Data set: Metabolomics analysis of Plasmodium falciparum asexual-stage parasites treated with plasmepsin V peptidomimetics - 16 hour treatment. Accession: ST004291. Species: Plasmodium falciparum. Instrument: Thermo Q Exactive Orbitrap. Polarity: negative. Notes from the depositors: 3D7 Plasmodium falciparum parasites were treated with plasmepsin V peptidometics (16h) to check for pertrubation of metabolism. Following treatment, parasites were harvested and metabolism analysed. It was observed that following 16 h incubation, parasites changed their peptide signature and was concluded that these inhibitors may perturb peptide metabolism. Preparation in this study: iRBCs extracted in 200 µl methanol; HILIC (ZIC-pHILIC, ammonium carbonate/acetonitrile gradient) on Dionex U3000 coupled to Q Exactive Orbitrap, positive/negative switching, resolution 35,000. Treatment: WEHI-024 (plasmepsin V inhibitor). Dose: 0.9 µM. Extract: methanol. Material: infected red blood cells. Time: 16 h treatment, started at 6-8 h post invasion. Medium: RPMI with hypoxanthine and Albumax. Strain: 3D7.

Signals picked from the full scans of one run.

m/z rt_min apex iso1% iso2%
210.960 15.00 6.0e4 - -
507.811 15.03 6.6e4 - -
116.974 15.04 1.6e5 - -
160.972 15.04 1.1e5 - -
236.902 15.04 7.5e4 - -
725.618 15.04 6.2e4 - -
409.945 15.04 5.8e4 - -
116.952 15.06 1.9e5 - -
116.944 15.06 1.4e5 - -
290.043 15.06 1.2e5 - -
116.968 15.06 1.2e5 - -
607.684 15.06 5.6e4 - -
139.984 15.08 2.0e5 - -
97.984 15.08 1.3e5 - -
334.033 15.09 3.0e5 - -
116.946 15.09 1.8e5 - -
371.989 15.09 1.5e5 - -
255.072 15.09 9.4e4 - -
202.902 15.09 5.3e4 - -
243.099 15.11 1.6e5 - -
605.686 15.11 9.1e4 - -
211.001 15.11 8.7e4 - -
583.382 15.11 7.1e4 - -
594.662 15.11 5.8e4 - -
242.151 15.12 1.3e5 - -
468.871 15.12 8.9e4 - -
170.006 15.12 8.8e4 - -
408.869 15.12 8.3e4 - -
544.781 15.12 7.2e4 - -
95.025 15.12 5.3e4 - -
368.915 15.14 1.9e5 - -
247.984 15.14 6.6e4 - -
116.967 15.16 1.7e5 - -
362.881 15.16 9.6e4 - -
606.784 15.16 8.1e4 - -
616.639 15.16 6.2e4 - -
406.871 15.17 2.4e5 - -
444.826 15.17 1.3e5 - -
226.967 15.17 1.1e5 - -
301.056 15.17 8.4e4 - -
